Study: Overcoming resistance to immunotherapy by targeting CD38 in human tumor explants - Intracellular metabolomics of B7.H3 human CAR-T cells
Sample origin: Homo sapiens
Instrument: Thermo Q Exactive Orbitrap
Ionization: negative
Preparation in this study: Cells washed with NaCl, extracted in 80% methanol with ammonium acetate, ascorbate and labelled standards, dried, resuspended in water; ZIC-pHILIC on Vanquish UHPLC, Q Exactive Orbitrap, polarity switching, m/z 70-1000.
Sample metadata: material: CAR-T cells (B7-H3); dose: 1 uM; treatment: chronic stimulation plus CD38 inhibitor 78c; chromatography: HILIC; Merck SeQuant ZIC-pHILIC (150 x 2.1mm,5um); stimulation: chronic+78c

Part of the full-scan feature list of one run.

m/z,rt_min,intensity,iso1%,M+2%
261.024,11.80,1.6e5,-,-
94.978,11.80,1.5e5,-,-
305.051,11.82,1.2e6,13,-
133.014,11.82,1.2e6,5,-
187.024,11.82,5.9e5,-,-
269.013,11.82,5.5e5,-,-
233.030,11.82,5.5e5,-,-
468.958,11.82,5.3e5,25,-
85.029,11.82,4.8e5,-,-
113.024,11.82,4.7e5,-,-
263.040,11.82,3.2e5,-,-
381.078,11.82,2.3e5,-,-
267.035,11.82,1.9e5,-,-
416.977,11.82,1.7e5,-,-
94.993,11.82,1.7e5,-,-
384.066,11.82,1.7e5,-,-
268.017,11.82,1.4e5,-,-
173.026,11.82,1.4e5,-,-
157.014,11.84,7.2e5,7,-
340.930,11.84,3.5e5,-,-
175.025,11.84,2.7e5,-,-
251.003,11.84,2.4e5,-,-
235.026,11.84,2.0e5,-,-
494.954,11.84,1.8e5,-,-
337.040,11.84,1.6e5,-,-
140.980,11.84,1.5e5,-,-
188.020,11.84,1.5e5,-,-
467.961,11.84,1.4e5,-,-
232.992,11.84,1.4e5,-,-
168.981,11.84,1.4e5,-,-
262.953,11.86,4.3e5,-,-
231.014,11.86,3.0e5,-,-
174.004,11.86,3.0e5,-,-
319.030,11.86,2.7e5,-,-
398.967,11.86,2.3e5,-,-
201.051,11.86,1.9e5,-,-
132.030,11.86,1.5e5,-,-
204.014,11.88,4.7e5,-,-
126.019,11.88,2.3e5,-,-
184.961,11.88,1.5e5,-,-
